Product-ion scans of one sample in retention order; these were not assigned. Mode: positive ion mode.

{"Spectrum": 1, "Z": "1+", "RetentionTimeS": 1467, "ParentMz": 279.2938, "MZ": [219.1176, 149.1189, 205.1465, 201.1311, 261.2639, 243.3075, 262.1796], "I": [100, 31, 16, 11, 7, 5, 3]}

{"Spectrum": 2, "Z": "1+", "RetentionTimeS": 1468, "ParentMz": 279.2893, "MZ": [219.1280, 149.1200, 205.1417, 201.1308, 181.2087, 187.1238, 223.0857, 191.1817, 162.1794, 163.2037, 210.9920, 232.9826, 215.1479, 112.0542, 221.0857, 184.1792, 236.0234, 246.1165], "I": [100, 74, 46, 29, 7, 6, 6, 5, 5, 4, 4, 3, 3, 3, 3, 3, 2, 2]}

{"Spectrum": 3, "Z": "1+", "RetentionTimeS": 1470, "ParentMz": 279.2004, "MZ": [261.2938, 219.1255, 243.2836, 149.1128, 205.1123, 163.1590, 201.0511, 262.3251, 165.2169, 191.2390, 204.2117, 159.1484, 223.0179, 244.2852, 260.3103, 139.1795, 137.0854, 153.1149, 145.1335, 188.9915, 121.1326], "I": [100, 92, 87, 67, 38, 15, 15, 13, 10, 10, 10, 6, 6, 6, 5, 5, 5, 5, 3, 3, 2]}

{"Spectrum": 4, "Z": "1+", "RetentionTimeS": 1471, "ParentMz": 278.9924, "MZ": [243.2716, 219.1358, 149.1453, 201.1544, 173.2213, 205.0882, 260.3271, 191.1668, 187.1676, 137.1805, 184.1913, 254.9889, 262.2439, 215.2582, 204.7989, 233.2723, 150.1845, 168.2136, 175.2105, 179.2328, 198.2195, 165.0919], "I": [100, 61, 45, 16, 13, 12, 11, 9, 8, 8, 7, 7, 6, 6, 5, 5, 4, 4, 4, 3, 2, 2]}

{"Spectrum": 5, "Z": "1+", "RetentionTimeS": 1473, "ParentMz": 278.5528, "MZ": [261.3166, 243.2694, 201.2339, 187.2258, 233.2360, 149.1731, 260.2355, 236.2684, 219.2605, 250.1221, 184.2182, 198.1165, 154.1701, 159.1889, 179.1512, 182.2359, 194.1732, 168.1879, 222.1582, 165.1540, 153.1937, 199.2424, 99.1168], "I": [100, 95, 13, 9, 8, 7, 7, 7, 6, 5, 4, 4, 4, 4, 4, 4, 3, 3, 3, 3, 3, 2, 2]}

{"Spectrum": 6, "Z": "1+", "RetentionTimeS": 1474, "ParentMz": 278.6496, "MZ": [261.3029, 243.2759, 177.1800, 205.1193, 159.1641, 187.2421, 163.2130, 179.2291, 219.1767, 175.1510, 208.2060, 182.2283, 153.1879, 154.1972, 173.1895, 215.2691, 128.1426, 191.1903], "I": [100, 69, 12, 10, 10, 7, 7, 6, 5, 4, 4, 4, 4, 3, 3, 3, 3, 3]}

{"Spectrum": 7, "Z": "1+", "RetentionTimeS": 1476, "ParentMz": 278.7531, "MZ": [243.2874, 261.2911, 219.2057, 205.1660, 149.1936, 177.1754, 201.2317, 137.1792, 165.1718, 159.1169, 163.1662, 222.2733, 251.2107, 156.1928, 189.0547, 175.1937, 262.2695, 215.2420, 238.0235, 208.1504, 217.2424, 147.1791, 244.2934], "I": [100, 97, 17, 14, 12, 10, 9, 8, 7, 6, 5, 5, 5, 5, 4, 4, 4, 4, 3, 3, 2, 2, 2]}

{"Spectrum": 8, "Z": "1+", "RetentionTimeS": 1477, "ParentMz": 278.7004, "MZ": [261.2906, 243.2723, 219.1254, 260.2705, 173.2107, 215.1761, 184.2046, 187.1187, 142.1822, 262.3061, 179.2263, 133.1573, 174.1979, 208.1792, 236.1796, 190.2464, 201.1897, 137.0619, 180.1481, 203.2108], "I": [100, 74, 18, 14, 10, 8, 6, 5, 5, 4, 4, 3, 3, 3, 3, 2, 2, 2, 2, 2]}

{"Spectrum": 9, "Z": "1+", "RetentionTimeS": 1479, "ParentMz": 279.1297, "MZ": [243.3004, 261.2670, 219.1524, 149.1691, 205.0655, 179.2109, 244.2400, 215.2171, 258.2732, 262.2938, 187.2097, 202.1588, 191.1493, 139.1368, 221.1796, 237.2107, 183.0537, 121.1167, 181.1483, 201.1477, 170.2107, 180.1482], "I": [100, 99, 54, 36, 23, 10, 9, 8, 8, 8, 6, 6, 6, 5, 4, 4, 4, 3, 3, 3, 2, 2]}

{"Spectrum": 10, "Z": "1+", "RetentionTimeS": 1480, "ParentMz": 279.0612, "MZ": [219.1283, 243.2878, 149.1092, 262.2160, 205.1304, 165.1482, 187.2250, 244.2752, 258.2419, 209.2422, 100.0860, 233.2730, 152.1481, 221.1792, 159.1550, 255.0547, 222.1793, 168.1877, 218.2732, 201.1787, 161.1520, 173.1174, 236.1794, 131.1484], "I": [100, 64, 43, 31, 25, 15, 15, 10, 8, 8, 5, 5, 5, 5, 5, 4, 4, 4, 4, 3, 3, 3, 2, 2]}

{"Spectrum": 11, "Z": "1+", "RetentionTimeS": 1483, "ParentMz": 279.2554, "MZ": [149.0848, 219.1017, 205.0544, 261.2231, 243.1958, 201.1697, 167.1480, 220.2104, 173.1483, 223.1484, 205.1838, 189.2418, 170.9913, 261.8671], "I": [100, 95, 19, 18, 15, 11, 5, 5, 4, 4, 3, 3, 3, 3]}

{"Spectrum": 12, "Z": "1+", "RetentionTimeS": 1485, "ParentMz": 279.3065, "MZ": [219.1131, 149.0853, 205.0584, 201.1623, 243.2015, 261.2951, 173.2247, 220.2727, 223.0422, 139.0866], "I": [100, 45, 31, 16, 8, 7, 5, 4, 3, 2]}

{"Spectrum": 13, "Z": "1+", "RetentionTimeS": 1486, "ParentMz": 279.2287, "MZ": [219.1472, 149.1192, 201.0755, 205.0354, 243.1266, 223.0771, 201.2261, 260.2628, 263.1483, 135.0595, 244.2419, 262.2850, 176.9919], "I": [100, 55, 13, 9, 8, 8, 4, 3, 3, 3, 2, 2, 2]}

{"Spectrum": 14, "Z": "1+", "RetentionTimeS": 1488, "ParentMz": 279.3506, "MZ": [219.0997, 149.1214, 205.1331, 201.1523, 233.2422], "I": [100, 28, 11, 8, 2]}

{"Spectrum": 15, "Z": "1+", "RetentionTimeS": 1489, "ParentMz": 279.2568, "MZ": [219.1323, 149.1161, 201.1018, 205.0643, 261.3248, 204.1793, 169.1483], "I": [100, 62, 17, 16, 4, 3, 2]}

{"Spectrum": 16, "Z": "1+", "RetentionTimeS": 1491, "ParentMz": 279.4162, "MZ": [219.1475, 201.1285, 149.0839, 205.1699, 237.9608, 173.1818, 197.0231], "I": [100, 30, 25, 19, 7, 5, 2]}

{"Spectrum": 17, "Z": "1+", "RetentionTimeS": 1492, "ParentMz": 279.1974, "MZ": [219.1279, 149.1158, 205.1217, 201.0381, 242.1483, 261.2174, 178.1169, 201.2271, 173.1480, 244.2732], "I": [100, 62, 25, 13, 7, 7, 4, 4, 4, 3]}

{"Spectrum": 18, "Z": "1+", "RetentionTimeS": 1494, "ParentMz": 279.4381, "MZ": [219.1539, 149.1017, 201.1599, 205.1688, 194.0231, 163.0855, 261.1019, 206.1480], "I": [100, 30, 30, 14, 5, 3, 2, 2]}

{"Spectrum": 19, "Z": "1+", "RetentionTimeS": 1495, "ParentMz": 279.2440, "MZ": [219.0905, 149.1082, 205.1524, 233.0547, 204.1194, 256.0405, 261.3181, 167.2103, 201.0475, 221.0231], "I": [100, 42, 22, 5, 4, 4, 4, 3, 2, 2]}

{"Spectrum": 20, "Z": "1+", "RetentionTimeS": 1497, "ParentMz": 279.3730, "MZ": [219.1430, 149.1520, 205.1342, 201.1105, 261.2732, 223.0858, 181.1482], "I": [100, 52, 43, 30, 6, 4, 2]}

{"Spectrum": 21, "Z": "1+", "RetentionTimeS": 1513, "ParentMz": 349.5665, "MZ": [331.3685, 293.2468, 289.3219, 233.2767, 173.1915, 193.2491, 215.2448, 313.3377, 261.1703, 243.1278, 133.1747, 279.1639, 161.2029, 275.3007, 145.1894, 183.2263, 209.2420, 163.1544, 151.1573, 281.3195, 303.3030, 229.1836, 332.3841, 203.2107, 177.2298, 201.2061, 180.1798, 197.1789, 135.1366, 239.3041, 290.2733], "I": [100, 34, 23, 20, 14, 12, 12, 12, 11, 8, 8, 7, 7, 7, 7, 6, 5, 5, 5, 5, 4, 4, 4, 3, 3, 3, 3, 3, 2, 2, 2]}

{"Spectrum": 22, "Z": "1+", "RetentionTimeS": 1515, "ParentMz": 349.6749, "MZ": [331.3562, 248.2971, 293.2769, 159.1968, 215.1511, 313.3229, 147.1873, 213.2276, 289.2311, 193.1483, 275.2961, 229.2732, 303.2276, 233.1794, 173.1158, 203.1796, 263.2417, 243.2939, 161.1481, 231.2733, 183.2322, 251.1526, 139.1791, 141.1793, 197.1741, 201.1484, 279.1937, 332.2767, 265.3045, 149.1790, 205.2315, 271.3050, 157.1170, 225.0543], "I": [100, 76, 33, 21, 17, 15, 14, 12, 12, 11, 10, 9, 9, 9, 9, 8, 6, 6, 6, 5, 5, 5, 4, 4, 4, 4, 4, 4, 3, 3, 3, 3, 2, 2]}

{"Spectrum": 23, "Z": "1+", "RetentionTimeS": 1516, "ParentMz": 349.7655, "MZ": [179.2039, 331.3178, 293.2648, 248.2605, 289.2901, 215.1491, 233.2145, 332.3723, 193.2299, 173.1751, 251.1533, 165.2154, 263.2910, 119.1483, 261.2275, 295.3681, 243.1214, 159.1773, 313.2241, 281.3044, 177.1042, 219.1969, 107.1334, 276.1638, 321.2073, 175.2211, 213.1480, 221.2105, 290.3644], "I": [100, 70, 25, 24, 16, 11, 8, 8, 8, 8, 8, 7, 6, 6, 6, 6, 5, 5, 5, 4, 4, 3, 3, 3, 3, 3, 3, 2, 2]}

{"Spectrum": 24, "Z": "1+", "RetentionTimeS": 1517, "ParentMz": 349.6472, "MZ": [179.2140, 331.4069, 293.2885, 289.2700, 307.3831, 215.1846, 197.1951, 243.1683, 303.3357, 135.1566, 171.1797, 181.2107, 157.1483, 313.3355, 189.2419, 249.1497, 263.3287, 281.1759, 275.2448, 290.2733, 149.1906, 291.1175, 175.1483, 261.9608, 327.0232, 295.2104, 294.1789, 233.0934, 155.1799, 209.2418, 247.2416, 201.1794], "I": [100, 99, 29, 19, 14, 11, 9, 8, 7, 7, 7, 7, 7, 7, 7, 6, 6, 6, 6, 6, 5, 4, 4, 4, 4, 3, 3, 3, 3, 3, 3, 2]}

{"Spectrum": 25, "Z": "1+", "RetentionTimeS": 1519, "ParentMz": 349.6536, "MZ": [293.3205, 331.3541, 263.2866, 215.2058, 261.2501, 281.2656, 243.1658, 165.2120, 248.3023, 332.2401, 247.1746, 275.2343, 279.2348, 201.2556, 137.1788, 180.2210, 193.2120, 321.3786, 197.2542, 251.1938, 205.1482, 296.3044, 303.3266, 277.3356, 177.2308, 221.2168, 239.1796, 307.3358, 169.2203, 142.0232, 157.1422, 133.1386, 167.2018, 161.1719, 294.2608, 313.0860], "I": [100, 100, 24, 21, 19, 18, 14, 13, 12, 11, 11, 11, 10, 10, 9, 8, 8, 8, 7, 7, 7, 6, 6, 5, 4, 4, 4, 4, 4, 4, 4, 4, 4, 3, 3, 3]}

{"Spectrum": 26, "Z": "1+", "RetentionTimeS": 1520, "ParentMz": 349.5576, "MZ": [331.3542, 293.2949, 289.3183, 261.3170, 303.3672, 332.2844, 161.1592, 159.1721, 251.2967, 201.2007, 177.2242, 157.2068, 281.2953, 275.2311, 233.2922, 215.2730, 313.2812, 187.1196, 263.2073, 143.1705, 135.1137, 243.1520, 279.2706, 307.2190, 173.2138, 224.1170, 188.0232, 213.1958, 131.1292], "I": [100, 68, 14, 9, 9, 8, 8, 7, 7, 6, 6, 6, 6, 5, 5, 5, 4, 4, 4, 4, 3, 3, 3, 3, 3, 3, 3, 2, 2]}

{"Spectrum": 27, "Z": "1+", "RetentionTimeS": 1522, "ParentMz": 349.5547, "MZ": [293.3342, 331.3162, 179.2216, 275.2526, 289.3281, 313.2886, 307.2895, 137.1747, 187.1871, 215.2710, 303.3733, 211.2418, 246.2732, 163.1792, 205.2421, 177.1506, 189.2163, 135.1793, 279.2686, 281.2448, 233.1939, 159.0957, 285.1485, 171.2103, 263.2690, 245.3041, 332.3987, 131.1168, 195.2108, 303.1167], "I": [100, 75, 38, 19, 17, 15, 11, 9, 8, 7, 7, 7, 7, 6, 6, 6, 5, 5, 4, 4, 4, 4, 3, 3, 3, 3, 3, 2, 2, 2]}

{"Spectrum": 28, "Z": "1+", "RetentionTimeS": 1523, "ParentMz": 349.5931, "MZ": [293.3077, 179.2271, 331.3263, 281.2325, 123.1181, 289.3213, 275.1998, 243.2032, 251.1793, 303.3511, 263.2911, 169.1667, 233.1588, 160.1795, 163.2107, 193.2112, 261.2948, 265.2105, 159.1287, 119.0856, 285.3042, 203.2108, 201.0862, 135.1301, 234.2111, 247.2422, 279.3297, 191.1390, 161.1477], "I": [100, 70, 41, 33, 16, 13, 11, 10, 8, 8, 8, 7, 7, 6, 6, 5, 5, 5, 5, 5, 4, 4, 4, 3, 3, 3, 3, 3, 3]}

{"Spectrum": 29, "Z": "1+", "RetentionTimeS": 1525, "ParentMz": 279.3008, "MZ": [219.1431, 149.1108, 205.0928, 201.1623, 233.0244, 200.7731], "I": [100, 55, 28, 10, 8, 4]}

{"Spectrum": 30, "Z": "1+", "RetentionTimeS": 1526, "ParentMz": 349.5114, "MZ": [293.2591, 331.3270, 179.2145, 289.3575, 243.2008, 215.2347, 275.2692, 271.2867, 159.1970, 251.1693, 261.1900, 279.2108, 303.3532, 281.3139, 199.1969, 193.1794, 145.1593, 217.2734, 157.1598, 276.2424, 135.1813, 161.1474, 197.0238, 307.2734, 177.1170, 280.8979, 235.2543, 221.2424, 189.1169, 119.1484, 216.1786], "I": [100, 82, 57, 28, 26, 25, 20, 19, 16, 16, 14, 13, 13, 12, 11, 8, 8, 7, 7, 6, 5, 5, 4, 4, 4, 4, 4, 3, 3, 3, 2]}

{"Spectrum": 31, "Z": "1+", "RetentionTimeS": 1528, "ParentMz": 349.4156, "MZ": [293.3192, 331.3363, 179.1810, 243.1793, 263.2720, 261.1945, 313.3261, 275.2767, 123.1615, 215.1754, 157.1620, 303.1814, 189.2445, 109.1231, 281.3510, 233.2914, 307.2961, 217.2418, 294.3356, 161.1361, 163.0546, 289.1743, 291.1792, 177.1482, 203.1432, 175.0855, 201.1476, 107.1484, 147.1803, 279.1971, 159.1822, 253.2477], "I": [100, 90, 39, 37, 31, 24, 21, 19, 17, 17, 16, 12, 11, 11, 10, 10, 10, 9, 8, 8, 7, 7, 5, 4, 3, 3, 3, 3, 3, 3, 3, 2]}

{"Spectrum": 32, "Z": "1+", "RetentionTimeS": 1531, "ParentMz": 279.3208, "MZ": [219.1461, 149.1152, 205.1183, 201.1024, 194.0777, 236.2730, 233.1483], "I": [100, 47, 28, 17, 3, 3, 3]}

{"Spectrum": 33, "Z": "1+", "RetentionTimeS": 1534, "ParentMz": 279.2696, "MZ": [219.1421, 149.1499, 201.1252, 205.1717, 233.8988, 173.1483, 243.2418], "I": [100, 34, 18, 15, 3, 3, 3]}

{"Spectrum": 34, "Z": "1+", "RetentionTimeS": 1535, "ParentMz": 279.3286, "MZ": [219.1222, 149.1513, 201.1709, 204.9972, 205.2152, 191.0572, 142.1794, 141.0229], "I": [100, 33, 11, 10, 8, 5, 4, 3]}

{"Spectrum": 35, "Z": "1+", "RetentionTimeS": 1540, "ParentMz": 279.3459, "MZ": [219.0905, 149.1243, 205.0510, 201.0771, 261.3070, 263.7759, 220.1479, 223.0853], "I": [100, 34, 24, 18, 8, 6, 4, 2]}

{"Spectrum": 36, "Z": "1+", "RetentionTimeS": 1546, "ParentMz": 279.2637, "MZ": [219.1327, 149.0918, 201.0966, 205.0864, 223.1002, 243.2108, 220.0856, 251.9922], "I": [100, 26, 23, 20, 9, 8, 3, 2]}

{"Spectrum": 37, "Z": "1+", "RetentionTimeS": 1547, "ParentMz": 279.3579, "MZ": [219.1259, 149.0825, 205.0973, 201.1020, 222.9945, 220.9608, 235.2420], "I": [100, 45, 35, 13, 4, 3, 2]}

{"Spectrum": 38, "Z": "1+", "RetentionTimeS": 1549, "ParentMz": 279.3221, "MZ": [219.1124, 149.1197, 205.0732, 201.0905, 218.7643, 205.1708, 261.1614, 263.1480, 173.1268, 233.1170], "I": [100, 43, 20, 19, 5, 4, 3, 3, 3, 3]}

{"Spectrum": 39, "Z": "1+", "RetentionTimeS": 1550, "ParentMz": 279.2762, "MZ": [219.1401, 205.1080, 149.0882, 201.1563, 233.0706, 223.1796, 171.0856, 177.1793, 153.1166, 187.2106], "I": [100, 40, 23, 9, 4, 3, 3, 3, 2, 2]}

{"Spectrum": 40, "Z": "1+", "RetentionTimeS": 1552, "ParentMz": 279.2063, "MZ": [219.1481, 149.1259, 201.0844, 205.1901, 261.2420, 233.2733, 173.1541], "I": [100, 31, 21, 11, 4, 3, 3]}

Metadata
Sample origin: Chlosyne lacinia
Method: positive mode, ion trap
Material: feces
Extract: methanol:water 7:3
Title: C.lacinia e T. diversifolia
Tags: LC-MS, Chlosyne lacinia, Tithonia diversifolia
Repository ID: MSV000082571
